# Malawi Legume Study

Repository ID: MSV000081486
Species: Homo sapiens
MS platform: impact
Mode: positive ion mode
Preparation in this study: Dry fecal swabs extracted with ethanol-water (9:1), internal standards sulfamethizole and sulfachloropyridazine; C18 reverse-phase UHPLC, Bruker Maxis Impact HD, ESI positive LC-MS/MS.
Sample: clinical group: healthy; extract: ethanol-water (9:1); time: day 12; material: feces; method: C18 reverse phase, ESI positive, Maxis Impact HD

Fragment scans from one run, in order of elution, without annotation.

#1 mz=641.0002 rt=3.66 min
641.002 <1.00>,
622.056 <0.18>,
617.972 <0.14>,
602.023 <0.45>,
601.877 <0.11>,
598.176 <0.10>,
582.015 <0.17>,
569.590 <0.11>,
562.273 <0.11>,
518.003 <0.19>,
501.983 <0.11>,
490.796 <0.14>,
375.965 <0.13>,
371.970 <0.11>,
353.157 <0.11>,
309.904 <0.10>,
266.032 <0.16>,
254.939 <0.11>,
247.931 <0.14>,
244.918 <0.10>,
235.997 <0.10>,
177.052 <0.15>

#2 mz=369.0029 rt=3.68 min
367.287 <0.52>,
367.213 <0.49>,
360.015 <0.82>,
358.246 <0.51>,
353.959 <0.47>,
349.009 <0.47>,
348.002 <0.47>,
337.842 <0.47>,
334.905 <0.47>,
329.011 <0.51>,
328.002 <0.74>,
326.035 <0.71>,
311.945 <0.56>,
267.945 <0.47>,
251.919 <0.60>,
247.934 <1.00>,
228.911 <0.40>,
203.956 <0.40>,
186.963 <0.40>,
157.106 <0.40>,
120.004 <0.40>,
80.949 <0.40>

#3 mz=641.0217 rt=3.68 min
637.977 <0.19>,
603.021 <0.18>,
602.026 <1.00>,
597.957 <0.13>,
582.015 <0.21>,
562.010 <0.19>,
544.994 <0.12>,
541.941 <0.15>,
539.929 <0.15>,
524.968 <0.17>,
517.988 <0.12>,
502.229 <0.13>,
489.847 <0.15>,
455.989 <0.17>,
439.976 <0.17>,
349.956 <0.15>,
247.929 <0.24>,
233.903 <0.12>,
233.166 <0.12>,
225.102 <0.15>,
208.021 <0.15>,
202.969 <0.13>

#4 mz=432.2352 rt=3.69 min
432.239 <1.00>,
416.246 <0.23>,
415.288 <0.11>,
415.239 <0.12>,
414.236 <0.14>,
397.779 <0.12>,
384.886 <0.11>,
333.720 <0.12>,
326.973 <0.11>,
307.132 <0.11>,
293.197 <0.19>,
292.092 <0.10>,
283.121 <0.11>,
262.980 <0.10>,
230.109 <0.11>,
221.051 <0.19>,
177.051 <0.12>,
176.074 <0.10>,
173.108 <0.12>,
158.062 <0.11>,
120.062 <0.17>,
86.061 <0.10>

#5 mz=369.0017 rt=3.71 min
367.203 <0.60>,
361.193 <0.57>,
360.006 <0.80>,
355.950 <0.77>,
349.000 <0.66>,
346.204 <0.60>,
338.977 <0.48>,
337.879 <0.48>,
310.013 <0.49>,
298.993 <0.52>,
294.878 <0.55>,
279.986 <0.58>,
263.944 <0.48>,
258.940 <0.51>,
254.926 <1.00>,
247.932 <0.83>,
243.933 <0.68>,
182.082 <0.48>,
138.988 <0.52>,
133.951 <0.45>,
123.995 <0.46>,
86.097 <0.85>

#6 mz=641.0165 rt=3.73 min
637.964 <0.17>,
622.016 <0.15>,
619.720 <0.09>,
602.837 <0.09>,
602.020 <1.00>,
601.418 <0.11>,
593.001 <0.10>,
582.018 <0.11>,
562.009 <0.14>,
509.082 <0.10>,
491.922 <0.09>,
438.217 <0.09>,
391.980 <0.12>,
370.330 <0.12>,
351.977 <0.13>,
317.990 <0.11>,
291.029 <0.12>,
269.935 <0.11>,
248.991 <0.09>,
247.930 <0.11>,
201.086 <0.10>,
166.004 <0.20>

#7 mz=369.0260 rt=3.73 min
358.000 <0.94>,
357.151 <0.44>,
355.953 <1.00>,
353.954 <0.60>,
353.289 <0.51>,
347.117 <0.50>,
337.994 <0.46>,
332.933 <0.53>,
326.983 <0.47>,
317.993 <0.53>,
291.939 <0.56>,
288.997 <0.46>,
288.932 <0.49>,
271.924 <0.65>,
248.282 <0.54>,
247.930 <0.96>,
228.911 <0.54>,
227.932 <0.51>,
212.910 <0.66>,
181.104 <0.44>,
180.978 <0.46>,
172.998 <0.47>

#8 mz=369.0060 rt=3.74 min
367.251 <0.59>,
357.998 <0.43>,
355.955 <0.61>,
348.999 <0.81>,
348.014 <0.72>,
340.225 <0.67>,
337.664 <0.43>,
332.792 <0.46>,
298.987 <0.71>,
294.800 <0.59>,
275.144 <0.43>,
265.941 <0.83>,
254.927 <0.91>,
250.911 <0.54>,
245.935 <1.00>,
244.922 <0.54>,
229.922 <0.46>,
212.913 <0.78>,
194.973 <0.48>,
100.970 <0.84>,
84.087 <0.46>,
80.951 <0.48>

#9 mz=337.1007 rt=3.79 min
337.104 <1.00>,
332.230 <0.03>,
331.218 <0.03>,
318.079 <0.04>,
314.953 <0.02>,
313.202 <0.02>,
312.185 <0.03>,
300.999 <0.05>,
283.145 <0.03>,
277.110 <0.04>,
264.152 <0.05>,
260.006 <0.03>,
258.029 <0.05>,
242.991 <0.04>,
237.108 <0.02>,
213.168 <0.05>,
168.149 <0.04>,
166.905 <0.05>,
158.991 <0.04>,
145.024 <0.04>,
128.027 <0.03>,
112.993 <0.04>

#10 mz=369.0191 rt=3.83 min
367.104 <0.24>,
358.009 <0.30>,
348.993 <0.51>,
348.728 <0.46>,
348.658 <0.21>,
338.716 <0.24>,
313.933 <0.38>,
298.992 <0.23>,
279.973 <0.26>,
277.986 <0.22>,
276.946 <0.27>,
265.936 <0.23>,
261.094 <0.22>,
260.960 <0.28>,
247.931 <1.00>,
247.900 <0.27>,
243.936 <0.31>,
229.944 <0.20>,
181.083 <0.21>,
165.121 <0.20>,
156.045 <0.23>,
120.955 <0.21>

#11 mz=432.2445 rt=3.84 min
432.240 <1.00>,
430.327 <0.15>,
429.937 <0.12>,
415.240 <0.18>,
414.229 <0.19>,
414.199 <0.13>,
410.793 <0.16>,
399.989 <0.19>,
358.987 <0.13>,
355.193 <0.11>,
341.112 <0.11>,
311.228 <0.24>,
304.120 <0.17>,
293.204 <0.31>,
268.925 <0.13>,
247.094 <0.12>,
232.095 <0.15>,
231.054 <0.11>,
177.055 <0.19>,
165.129 <0.15>,
92.938 <0.14>,
81.065 <0.12>

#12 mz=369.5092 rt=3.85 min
360.012 <0.34>,
358.004 <0.48>,
353.954 <0.60>,
353.250 <0.45>,
349.003 <1.00>,
338.982 <0.40>,
338.003 <0.45>,
328.835 <0.29>,
327.123 <0.31>,
313.153 <0.28>,
306.998 <0.28>,
289.934 <0.47>,
289.222 <0.28>,
288.888 <0.28>,
271.081 <0.29>,
247.929 <0.96>,
246.920 <0.34>,
229.920 <0.28>,
211.952 <0.42>,
185.097 <0.36>,
184.971 <0.34>,
183.115 <0.38>

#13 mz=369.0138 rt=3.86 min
369.016 <0.58>,
367.159 <0.45>,
353.248 <0.49>,
350.409 <0.46>,
350.122 <0.39>,
348.992 <0.80>,
333.950 <0.40>,
327.990 <0.40>,
316.684 <0.38>,
313.945 <0.59>,
297.998 <0.44>,
289.980 <0.42>,
282.237 <0.41>,
276.989 <0.44>,
261.090 <0.39>,
254.923 <0.61>,
252.929 <0.66>,
247.932 <1.00>,
245.929 <0.69>,
244.997 <0.42>,
212.913 <0.47>,
148.117 <0.39>

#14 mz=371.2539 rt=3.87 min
369.346 <0.26>,
359.260 <0.19>,
359.014 <0.17>,
358.006 <0.18>,
352.950 <0.17>,
350.947 <0.18>,
349.354 <0.21>,
349.001 <0.56>,
348.001 <0.28>,
344.325 <0.31>,
338.992 <0.39>,
328.965 <0.18>,
308.735 <0.17>,
298.168 <0.17>,
294.856 <0.24>,
290.988 <0.18>,
290.962 <0.23>,
267.935 <0.37>,
247.930 <1.00>,
229.919 <0.30>,
156.999 <0.26>,
141.119 <0.21>

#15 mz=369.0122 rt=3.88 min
360.119 <0.38>,
360.004 <0.75>,
358.011 <1.00>,
355.949 <0.68>,
353.952 <0.46>,
348.758 <0.37>,
348.717 <0.51>,
338.749 <0.45>,
334.264 <0.41>,
329.730 <0.59>,
297.987 <0.37>,
291.937 <0.38>,
287.947 <0.48>,
285.948 <0.37>,
264.985 <0.38>,
252.111 <0.49>,
247.926 <0.90>,
232.104 <0.40>,
214.976 <0.37>,
97.066 <0.49>

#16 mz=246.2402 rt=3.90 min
246.240 <1.00>,
240.907 <0.05>,
228.228 <0.05>,
227.142 <0.07>,
224.942 <0.07>,
199.086 <0.07>,
177.007 <0.05>,
174.124 <0.04>,
154.069 <0.09>,
139.096 <0.09>,
132.969 <0.08>,
106.084 <0.07>

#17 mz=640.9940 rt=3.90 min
602.021 <1.00>,
595.651 <0.35>,
546.157 <0.26>,
540.012 <0.36>,
525.980 <0.20>,
523.256 <0.26>,
520.241 <0.25>,
518.003 <0.24>,
517.334 <0.26>,
498.292 <0.32>,
471.365 <0.26>,
442.158 <0.24>,
441.179 <0.24>,
393.013 <0.23>,
337.107 <0.24>,
333.948 <0.26>,
325.246 <0.30>,
295.247 <0.26>,
247.147 <0.22>,
239.096 <0.20>,
228.129 <0.20>,
127.058 <0.22>

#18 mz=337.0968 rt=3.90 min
337.099 <1.00>,
331.382 <0.05>,
313.206 <0.05>,
294.895 <0.04>,
290.906 <0.07>,
289.061 <0.07>,
269.072 <0.07>,
251.149 <0.06>,
247.110 <0.05>,
243.046 <0.04>,
223.109 <0.05>,
220.171 <0.05>,
220.052 <0.08>,
211.085 <0.06>,
206.089 <0.05>,
197.006 <0.06>,
178.058 <0.05>,
171.109 <0.05>,
161.047 <0.05>,
156.081 <0.05>,
137.008 <0.14>,
84.972 <0.04>

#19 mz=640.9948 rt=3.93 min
641.000 <1.00>,
637.973 <0.08>,
613.255 <0.13>,
602.041 <0.11>,
587.634 <0.10>,
578.195 <0.10>,
525.952 <0.09>,
520.002 <0.09>,
507.224 <0.09>,
500.096 <0.09>,
497.991 <0.08>,
397.325 <0.09>,
373.959 <0.11>,
373.925 <0.11>,
353.900 <0.09>,
343.842 <0.09>,
308.000 <0.16>,
270.983 <0.09>,
252.077 <0.08>,
248.978 <0.08>,
232.936 <0.09>,
177.056 <0.13>

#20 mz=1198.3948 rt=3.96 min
1198.385 <1.00>,
1173.382 <0.09>,
1100.231 <0.09>,
999.104 <0.10>,
992.645 <0.09>,
905.439 <0.11>,
883.223 <0.10>,
786.134 <0.09>,
754.269 <0.09>,
735.850 <0.10>,
636.543 <0.09>,
622.010 <0.12>,
607.111 <0.09>,
536.154 <0.12>,
528.083 <0.11>,
377.077 <0.08>,
330.138 <0.08>,
268.072 <0.09>,
251.030 <0.09>,
193.038 <0.08>,
187.102 <0.09>,
127.038 <0.09>

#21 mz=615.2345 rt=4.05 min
615.236 <1.00>,
602.013 <0.11>,
578.670 <0.10>,
571.293 <0.11>,
570.931 <0.10>,
551.390 <0.11>,
544.308 <0.10>,
451.467 <0.11>,
439.189 <0.25>,
363.859 <0.11>,
318.964 <0.11>,
281.090 <0.11>,
267.936 <0.12>,
247.947 <0.10>,
246.916 <0.20>,
245.938 <0.15>,
241.924 <0.13>,
210.920 <0.15>,
178.058 <0.27>,
177.051 <0.93>,
146.040 <0.10>,
145.028 <0.21>

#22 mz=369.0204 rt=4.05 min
367.194 <0.49>,
358.008 <0.96>,
351.237 <0.45>,
348.995 <0.49>,
341.016 <0.45>,
339.726 <0.45>,
339.004 <0.55>,
332.000 <0.51>,
329.985 <0.48>,
297.991 <1.00>,
293.982 <0.49>,
288.685 <0.45>,
267.936 <0.51>,
266.935 <0.51>,
265.954 <0.48>,
247.926 <0.81>,
245.938 <0.62>,
227.917 <0.45>,
210.922 <0.45>,
204.972 <0.48>,
167.995 <0.49>,
138.998 <0.63>

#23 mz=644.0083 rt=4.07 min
644.012 <1.00>,
641.510 <0.06>,
641.005 <0.29>,
637.994 <0.05>,
635.260 <0.04>,
622.033 <0.05>,
615.177 <0.04>,
611.231 <0.03>,
603.022 <0.06>,
602.021 <0.19>,
588.182 <0.04>,
582.023 <0.06>,
572.482 <0.03>,
559.603 <0.04>,
523.004 <0.04>,
447.471 <0.03>,
387.686 <0.03>,
332.671 <0.04>,
319.110 <0.04>,
269.999 <0.04>,
208.037 <0.04>,
177.053 <0.05>

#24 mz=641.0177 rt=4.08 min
641.013 <1.00>,
637.978 <0.21>,
637.268 <0.13>,
602.022 <0.87>,
601.841 <0.13>,
582.005 <0.23>,
552.086 <0.17>,
518.001 <0.12>,
504.156 <0.13>,
482.003 <0.12>,
468.119 <0.13>,
440.524 <0.12>,
415.992 <0.32>,
405.944 <0.13>,
320.949 <0.16>,
303.147 <0.15>,
272.933 <0.14>,
246.941 <0.17>,
243.909 <0.12>,
147.044 <0.12>,
127.056 <0.12>,
125.992 <0.18>

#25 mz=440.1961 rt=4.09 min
413.203 <0.04>,
401.987 <0.06>,
351.083 <0.11>,
341.076 <0.04>,
326.125 <0.04>,
325.105 <0.14>,
309.059 <0.05>,
308.067 <0.06>,
293.075 <0.06>,
291.135 <0.04>,
280.054 <0.04>,
265.152 <0.11>,
265.072 <0.05>,
250.054 <0.06>,
178.059 <0.05>,
177.053 <1.00>,
163.039 <0.05>,
149.062 <0.07>,
145.028 <0.28>,
129.095 <0.04>,
124.049 <0.04>,
117.034 <0.06>

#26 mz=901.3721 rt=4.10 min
901.367 <1.00>,
886.314 <0.11>,
707.482 <0.07>,
691.190 <0.08>,
681.029 <0.09>,
675.002 <0.09>,
614.771 <0.07>,
611.242 <0.13>,
588.201 <0.09>,
576.277 <0.09>,
574.585 <0.09>,
564.607 <0.09>,
537.606 <0.09>,
525.617 <0.09>,
486.992 <0.08>,
486.552 <0.08>,
416.844 <0.07>,
403.452 <0.07>,
375.163 <0.07>,
338.117 <0.08>,
222.056 <0.07>,
209.090 <0.07>

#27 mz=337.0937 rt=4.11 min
331.215 <1.00>,
330.039 <0.98>,
321.202 <0.51>,
283.104 <0.65>,
270.904 <0.42>,
270.869 <0.42>,
268.953 <0.81>,
263.110 <0.37>,
259.920 <0.49>,
257.003 <0.60>,
245.933 <0.54>,
220.108 <0.86>,
218.962 <0.56>,
214.998 <0.81>,
177.027 <0.49>,
176.999 <0.42>,
85.034 <0.77>

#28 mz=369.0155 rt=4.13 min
360.007 <0.68>,
358.009 <0.48>,
355.955 <1.00>,
354.955 <0.55>,
350.114 <0.49>,
349.012 <0.52>,
348.963 <0.48>,
331.951 <0.39>,
328.996 <0.40>,
320.869 <0.39>,
307.994 <0.37>,
296.989 <0.35>,
285.952 <0.38>,
269.927 <0.35>,
245.928 <0.52>,
229.922 <0.65>,
227.959 <0.42>,
189.959 <0.35>,
183.978 <0.39>,
170.966 <0.38>,
138.985 <0.80>,
129.101 <0.37>

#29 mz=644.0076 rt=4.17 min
644.014 <1.00>,
641.372 <0.06>,
641.005 <0.24>,
603.027 <0.04>,
602.078 <0.04>,
602.041 <0.04>,
602.003 <0.04>,
599.936 <0.04>,
595.334 <0.04>,
567.127 <0.04>,
555.296 <0.04>,
521.996 <0.03>,
520.150 <0.03>,
447.243 <0.05>,
446.966 <0.04>,
329.950 <0.05>,
309.948 <0.04>,
260.045 <0.04>,
236.914 <0.03>,
195.100 <0.03>,
172.950 <0.03>,
121.066 <0.04>

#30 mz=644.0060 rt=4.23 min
644.006 <1.00>,
641.498 <0.07>,
641.006 <0.17>,
602.019 <0.10>,
600.848 <0.05>,
591.668 <0.05>,
582.009 <0.06>,
574.021 <0.05>,
570.443 <0.06>,
564.930 <0.05>,
556.438 <0.05>,
434.137 <0.05>,
418.230 <0.05>,
351.079 <0.05>,
338.986 <0.05>,
325.108 <0.05>,
324.100 <0.05>,
282.150 <0.05>,
266.929 <0.05>,
177.054 <0.18>,
151.039 <0.05>,
147.040 <0.08>

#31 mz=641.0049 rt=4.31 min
641.011 <0.53>,
620.869 <0.17>,
602.023 <1.00>,
585.554 <0.15>,
582.019 <0.29>,
563.021 <0.15>,
532.127 <0.14>,
518.000 <0.15>,
507.996 <0.14>,
428.394 <0.17>,
402.247 <0.14>,
401.724 <0.23>,
380.749 <0.16>,
357.231 <0.18>,
342.116 <0.36>,
333.947 <0.18>,
312.875 <0.20>,
299.929 <0.13>,
289.937 <0.15>,
271.141 <0.15>,
214.986 <0.16>,
145.025 <0.16>

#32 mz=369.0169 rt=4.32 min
360.015 <1.00>,
350.009 <0.32>,
349.012 <0.83>,
338.998 <0.37>,
338.707 <0.30>,
320.865 <0.48>,
317.989 <0.46>,
316.987 <0.28>,
297.997 <0.33>,
292.965 <0.28>,
292.301 <0.28>,
287.992 <0.27>,
281.188 <0.33>,
271.938 <0.30>,
267.943 <0.48>,
247.929 <0.29>,
228.912 <0.40>,
212.949 <0.28>,
203.061 <0.29>,
202.966 <0.28>,
138.989 <0.31>,
81.070 <0.27>

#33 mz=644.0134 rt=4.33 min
644.014 <1.00>,
642.400 <0.03>,
642.198 <0.03>,
641.500 <0.04>,
641.007 <0.33>,
622.018 <0.02>,
603.028 <0.03>,
602.026 <0.05>,
601.975 <0.02>,
601.014 <0.03>,
599.002 <0.02>,
567.131 <0.03>,
538.024 <0.04>,
482.874 <0.04>,
449.232 <0.03>,
415.092 <0.03>,
349.004 <0.03>,
330.090 <0.02>,
271.005 <0.03>,
247.936 <0.03>,
241.154 <0.03>,
177.055 <0.06>

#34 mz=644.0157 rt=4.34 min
644.013 <1.00>,
642.223 <0.04>,
642.158 <0.03>,
641.512 <0.03>,
641.009 <0.24>,
640.914 <0.03>,
614.987 <0.03>,
602.025 <0.11>,
581.990 <0.04>,
514.771 <0.03>,
505.521 <0.03>,
450.145 <0.03>,
430.864 <0.03>,
418.846 <0.03>,
398.995 <0.03>,
396.153 <0.03>,
355.058 <0.03>,
324.010 <0.03>,
265.153 <0.03>,
177.053 <0.04>,
165.093 <0.03>,
155.099 <0.04>

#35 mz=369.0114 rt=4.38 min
367.094 <0.43>,
360.025 <0.47>,
358.009 <1.00>,
349.010 <0.73>,
348.706 <0.71>,
348.007 <0.96>,
331.988 <0.44>,
329.002 <0.71>,
318.989 <0.53>,
311.950 <0.54>,
305.267 <0.47>,
289.923 <0.43>,
285.948 <0.49>,
276.983 <0.43>,
254.915 <0.59>,
246.920 <0.47>,
245.942 <0.59>,
234.170 <0.47>,
229.919 <0.50>,
207.844 <0.41>,
201.003 <0.41>,
138.990 <0.47>

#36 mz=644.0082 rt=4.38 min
644.013 <1.00>,
641.963 <0.05>,
641.003 <0.20>,
640.772 <0.04>,
603.030 <0.06>,
602.010 <0.08>,
536.850 <0.05>,
525.213 <0.05>,
523.180 <0.04>,
516.109 <0.04>,
471.164 <0.04>,
463.184 <0.07>,
456.974 <0.06>,
416.921 <0.04>,
346.849 <0.04>,
335.852 <0.04>,
317.998 <0.05>,
302.924 <0.04>,
289.943 <0.07>,
261.124 <0.04>,
180.924 <0.05>,
147.042 <0.07>

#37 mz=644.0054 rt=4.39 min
644.013 <1.00>,
641.501 <0.09>,
641.251 <0.03>,
640.997 <0.14>,
606.945 <0.03>,
605.127 <0.03>,
603.043 <0.03>,
602.017 <0.07>,
601.011 <0.03>,
582.999 <0.03>,
575.846 <0.03>,
573.895 <0.03>,
524.712 <0.03>,
516.172 <0.03>,
477.171 <0.03>,
393.277 <0.03>,
328.000 <0.02>,
326.141 <0.04>,
274.189 <0.03>,
196.946 <0.03>,
177.054 <0.06>,
151.070 <0.02>

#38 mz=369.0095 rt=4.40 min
349.005 <0.93>,
347.993 <0.49>,
344.176 <0.32>,
339.724 <0.38>,
329.817 <0.31>,
325.261 <0.32>,
318.999 <0.39>,
317.995 <0.33>,
308.992 <0.29>,
287.166 <0.39>,
277.981 <0.39>,
276.972 <0.33>,
274.938 <0.32>,
258.736 <0.32>,
247.932 <1.00>,
245.235 <0.33>,
229.930 <0.56>,
194.946 <0.32>,
118.970 <0.33>

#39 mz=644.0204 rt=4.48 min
644.011 <1.00>,
641.498 <0.07>,
641.010 <0.21>,
608.415 <0.04>,
606.832 <0.05>,
602.026 <0.14>,
582.009 <0.06>,
562.007 <0.04>,
532.880 <0.03>,
530.078 <0.03>,
516.024 <0.04>,
413.983 <0.03>,
375.110 <0.04>,
350.962 <0.04>,
287.953 <0.04>,
269.868 <0.03>,
267.938 <0.03>,
257.026 <0.04>,
247.147 <0.04>,
147.041 <0.04>,
114.917 <0.03>,
90.975 <0.04>

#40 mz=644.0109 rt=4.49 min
644.008 <1.00>,
641.483 <0.08>,
641.005 <0.22>,
621.009 <0.03>,
619.007 <0.03>,
602.024 <0.15>,
521.979 <0.03>,
479.101 <0.04>,
455.994 <0.04>,
453.673 <0.04>,
435.985 <0.03>,
298.139 <0.05>,
294.913 <0.03>,
290.984 <0.03>,
290.875 <0.05>,
288.931 <0.03>,
279.915 <0.04>,
269.051 <0.04>,
254.923 <0.03>,
204.082 <0.04>,
187.150 <0.04>,
117.035 <0.03>

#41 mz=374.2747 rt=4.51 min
356.267 <0.19>,
355.262 <1.00>,
337.250 <0.05>,
254.203 <0.05>,
245.150 <0.05>,
239.175 <0.14>,
227.176 <0.06>,
227.142 <0.04>,
213.162 <0.10>,
209.131 <0.06>,
199.147 <0.08>,
185.136 <0.04>,
159.113 <0.09>,
147.119 <0.06>,
133.099 <0.07>

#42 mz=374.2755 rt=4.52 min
374.276 <0.09>,
357.268 <0.04>,
356.265 <0.25>,
355.261 <1.00>,
337.251 <0.06>,
254.201 <0.05>,
245.152 <0.07>,
239.177 <0.09>,
227.177 <0.04>,
213.162 <0.05>,
199.147 <0.06>,
185.130 <0.04>,
159.115 <0.05>,
145.100 <0.07>

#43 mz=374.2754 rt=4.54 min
374.277 <0.10>,
357.270 <0.05>,
356.264 <0.26>,
355.261 <1.00>,
337.252 <0.05>,
254.200 <0.06>,
245.151 <0.09>,
239.177 <0.09>,
227.178 <0.06>,
213.160 <0.09>,
199.147 <0.06>,
185.130 <0.04>,
159.116 <0.05>,
145.099 <0.05>

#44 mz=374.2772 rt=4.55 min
374.273 <0.08>,
357.267 <0.06>,
356.264 <0.29>,
355.263 <1.00>,
337.253 <0.05>,
273.180 <0.06>,
254.200 <0.07>,
245.151 <0.09>,
239.177 <0.10>,
213.164 <0.10>,
199.147 <0.05>,
185.131 <0.04>,
147.117 <0.05>,
145.101 <0.07>

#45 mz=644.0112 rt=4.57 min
644.008 <1.00>,
641.510 <0.07>,
641.008 <0.23>,
611.542 <0.04>,
608.960 <0.03>,
602.014 <0.06>,
598.988 <0.04>,
595.966 <0.03>,
555.939 <0.03>,
546.932 <0.03>,
543.946 <0.03>,
540.005 <0.03>,
517.989 <0.03>,
450.986 <0.04>,
432.032 <0.04>,
414.965 <0.04>,
377.237 <0.03>,
373.014 <0.04>,
282.793 <0.04>,
265.927 <0.04>,
225.164 <0.05>,
202.979 <0.05>

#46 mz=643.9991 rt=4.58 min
641.516 <0.53>,
641.008 <1.00>,
622.022 <0.28>,
619.909 <0.32>,
602.032 <0.66>,
583.056 <0.24>,
518.004 <0.26>,
465.458 <0.26>,
440.078 <0.33>,
431.022 <0.29>,
397.058 <0.26>,
331.130 <0.26>,
327.161 <0.28>,
299.137 <0.23>,
297.223 <0.22>,
288.934 <0.28>,
287.934 <0.28>,
261.096 <0.24>,
246.928 <0.23>,
245.939 <0.29>,
207.057 <0.23>,
173.056 <0.29>

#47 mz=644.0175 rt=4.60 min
644.011 <1.00>,
641.005 <0.24>,
637.978 <0.05>,
605.505 <0.04>,
603.020 <0.05>,
602.021 <0.07>,
593.001 <0.04>,
518.023 <0.05>,
481.116 <0.03>,
473.084 <0.04>,
462.779 <0.03>,
370.026 <0.03>,
329.965 <0.03>,
317.984 <0.04>,
304.986 <0.04>,
298.992 <0.03>,
274.092 <0.04>,
246.153 <0.03>,
243.006 <0.04>,
242.883 <0.05>,
172.851 <0.04>,
126.056 <0.04>

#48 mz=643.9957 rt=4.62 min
642.482 <0.29>,
641.512 <0.50>,
641.232 <0.32>,
641.127 <0.36>,
640.998 <1.00>,
622.038 <0.57>,
602.023 <0.63>,
582.020 <0.32>,
551.259 <0.29>,
485.980 <0.39>,
482.222 <0.33>,
458.966 <0.37>,
456.091 <0.28>,
397.842 <0.32>,
374.193 <0.28>,
264.171 <0.28>,
235.809 <0.27>,
227.140 <0.28>,
184.974 <0.38>,
168.147 <0.29>,
159.013 <0.27>,
147.044 <0.28>

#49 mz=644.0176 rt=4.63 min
644.012 <1.00>,
642.361 <0.03>,
641.520 <0.14>,
641.002 <0.22>,
640.013 <0.03>,
628.969 <0.03>,
621.986 <0.03>,
621.071 <0.03>,
614.103 <0.03>,
603.020 <0.03>,
602.027 <0.15>,
598.970 <0.03>,
532.985 <0.03>,
514.901 <0.03>,
443.109 <0.03>,
341.155 <0.02>,
334.086 <0.02>,
265.803 <0.03>,
262.766 <0.03>,
178.056 <0.03>,
150.890 <0.03>,
125.994 <0.03>

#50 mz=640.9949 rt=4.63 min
638.323 <0.38>,
637.357 <0.41>,
630.940 <0.61>,
622.036 <0.65>,
617.325 <0.39>,
603.038 <0.41>,
602.016 <1.00>,
530.504 <0.45>,
510.583 <0.36>,
479.081 <0.69>,
475.989 <0.41>,
461.681 <0.43>,
454.547 <0.49>,
410.275 <0.42>,
371.950 <0.38>,
362.959 <0.36>,
308.139 <0.36>,
293.129 <0.45>,
249.916 <0.42>,
145.100 <0.85>,
139.103 <0.36>,
99.991 <0.41>

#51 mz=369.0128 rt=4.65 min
350.413 <0.26>,
349.694 <0.31>,
348.686 <0.35>,
339.948 <0.28>,
338.033 <0.35>,
337.993 <0.28>,
329.987 <0.29>,
329.965 <0.27>,
297.986 <0.26>,
281.111 <0.35>,
250.910 <0.27>,
247.936 <0.26>,
246.913 <1.00>,
245.940 <0.34>,
245.918 <0.25>,
212.915 <0.34>,
181.953 <0.26>,
159.112 <0.26>,
149.085 <0.26>,
147.001 <0.27>,
110.102 <0.30>,
81.073 <0.42>

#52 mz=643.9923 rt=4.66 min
641.505 <0.54>,
641.005 <1.00>,
640.923 <0.13>,
612.310 <0.13>,
602.192 <0.14>,
602.020 <0.40>,
598.221 <0.12>,
595.991 <0.11>,
589.854 <0.13>,
588.382 <0.14>,
574.955 <0.13>,
537.246 <0.14>,
522.003 <0.13>,
502.685 <0.17>,
494.884 <0.15>,
466.992 <0.13>,
455.986 <0.14>,
408.984 <0.13>,
334.959 <0.19>,
284.959 <0.11>,
240.018 <0.13>,
149.056 <0.11>

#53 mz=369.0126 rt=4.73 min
367.343 <0.99>,
360.009 <0.41>,
358.008 <0.78>,
349.007 <1.00>,
348.691 <0.49>,
348.005 <0.50>,
339.755 <0.28>,
338.998 <0.74>,
338.223 <0.27>,
334.883 <0.34>,
328.179 <0.27>,
327.959 <0.33>,
325.029 <0.27>,
316.916 <0.27>,
307.992 <0.26>,
285.944 <0.30>,
247.935 <0.56>,
229.915 <0.36>,
192.036 <0.27>,
180.889 <0.28>,
145.103 <0.27>

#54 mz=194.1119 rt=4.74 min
189.005 <0.26>,
182.900 <0.36>,
145.071 <0.39>,
135.042 <1.00>,
117.997 <0.36>,
98.990 <0.37>,
97.990 <0.29>

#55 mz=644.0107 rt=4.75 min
644.009 <1.00>,
642.028 <0.08>,
641.506 <0.05>,
640.999 <0.13>,
640.967 <0.07>,
624.386 <0.05>,
603.040 <0.04>,
602.020 <0.18>,
584.949 <0.05>,
553.987 <0.03>,
541.993 <0.04>,
512.200 <0.03>,
473.822 <0.03>,
387.995 <0.06>,
356.918 <0.05>,
348.667 <0.04>,
269.183 <0.04>,
255.079 <0.04>,
253.998 <0.03>,
228.907 <0.04>,
174.051 <0.05>,
134.969 <0.03>

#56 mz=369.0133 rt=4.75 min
367.338 <0.81>,
358.007 <0.67>,
353.956 <0.65>,
353.169 <0.31>,
351.925 <0.40>,
347.999 <0.55>,
338.999 <0.33>,
309.948 <0.34>,
307.926 <0.37>,
298.981 <0.35>,
288.988 <0.35>,
281.920 <0.33>,
247.933 <1.00>,
243.936 <0.43>,
229.922 <0.60>,
205.962 <0.45>,
204.971 <0.41>,
159.087 <0.47>,
149.134 <0.33>,
147.117 <0.55>,
141.132 <0.36>,
121.099 <0.34>

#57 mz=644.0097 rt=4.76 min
644.011 <1.00>,
641.626 <0.02>,
641.503 <0.06>,
641.009 <0.18>,
637.979 <0.02>,
607.181 <0.02>,
604.986 <0.02>,
604.061 <0.02>,
602.021 <0.12>,
583.347 <0.02>,
582.011 <0.02>,
565.398 <0.02>,
562.007 <0.03>,
561.166 <0.02>,
434.961 <0.02>,
386.944 <0.02>,
350.213 <0.02>,
338.928 <0.02>,
320.074 <0.02>,
307.923 <0.02>,
253.100 <0.02>,
197.168 <0.02>

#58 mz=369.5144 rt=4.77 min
367.274 <0.36>,
358.010 <0.94>,
355.948 <0.61>,
355.263 <0.42>,
351.880 <0.44>,
349.006 <0.92>,
348.946 <0.35>,
348.672 <0.64>,
348.002 <0.40>,
339.002 <1.00>,
331.958 <0.45>,
327.996 <0.39>,
326.175 <0.52>,
304.165 <0.38>,
303.257 <0.36>,
285.941 <0.49>,
271.928 <0.35>,
270.942 <0.35>,
267.062 <0.42>,
247.927 <0.88>,
243.933 <0.59>,
156.976 <0.39>

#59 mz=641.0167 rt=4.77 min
641.009 <1.00>,
638.450 <0.15>,
607.600 <0.16>,
602.026 <0.47>,
601.973 <0.15>,
579.188 <0.14>,
562.000 <0.16>,
544.543 <0.18>,
541.990 <0.20>,
540.006 <0.19>,
533.339 <0.17>,
520.001 <0.19>,
519.591 <0.19>,
507.468 <0.15>,
434.992 <0.14>,
429.226 <0.15>,
399.234 <0.13>,
385.275 <0.18>,
342.107 <0.13>,
265.951 <0.15>,
208.094 <0.18>,
173.075 <0.13>

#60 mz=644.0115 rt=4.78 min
644.013 <1.00>,
642.019 <0.03>,
641.504 <0.12>,
640.999 <0.17>,
602.024 <0.09>,
558.011 <0.03>,
540.099 <0.03>,
536.057 <0.03>,
500.292 <0.04>,
486.234 <0.02>,
473.738 <0.02>,
446.745 <0.02>,
395.133 <0.03>,
393.967 <0.03>,
362.083 <0.02>,
339.227 <0.02>,
337.392 <0.02>,
336.858 <0.02>,
327.202 <0.02>,
316.942 <0.03>,
285.019 <0.04>,
204.972 <0.03>

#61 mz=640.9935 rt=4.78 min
638.439 <0.64>,
625.767 <0.44>,
620.906 <0.63>,
603.138 <0.47>,
602.025 <1.00>,
575.288 <0.68>,
568.107 <0.44>,
547.015 <0.44>,
540.021 <0.64>,
522.000 <0.47>,
452.667 <0.47>,
353.089 <0.49>,
350.950 <0.46>,
339.951 <0.44>,
338.001 <0.54>,
331.004 <0.47>,
298.124 <0.42>,
210.078 <0.61>,
208.074 <0.64>,
177.056 <0.88>,
162.998 <0.42>,
128.853 <0.54>

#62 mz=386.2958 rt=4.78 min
384.279 <0.91>,
382.144 <0.54>,
374.063 <0.54>,
366.036 <0.78>,
362.833 <0.50>,
360.659 <0.65>,
353.260 <0.54>,
350.270 <0.59>,
340.951 <0.59>,
286.041 <0.67>,
234.971 <0.48>,
205.158 <0.52>,
183.174 <0.48>,
167.937 <0.48>,
165.159 <1.00>,
149.106 <0.76>,
145.101 <0.78>,
135.077 <0.65>,
134.073 <0.70>,
133.971 <0.61>,
120.089 <0.65>,
95.088 <0.57>

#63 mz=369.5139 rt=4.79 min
358.004 <0.31>,
349.003 <0.60>,
339.693 <0.22>,
329.090 <0.20>,
322.053 <0.19>,
317.701 <0.20>,
313.943 <0.27>,
310.899 <0.23>,
308.092 <0.22>,
290.939 <0.19>,
289.945 <0.24>,
288.984 <0.33>,
276.988 <0.18>,
247.931 <1.00>,
245.990 <0.19>,
236.986 <0.20>,
229.916 <0.23>,
220.937 <0.23>,
211.925 <0.20>,
207.955 <0.20>,
183.958 <0.17>,
161.132 <0.30>
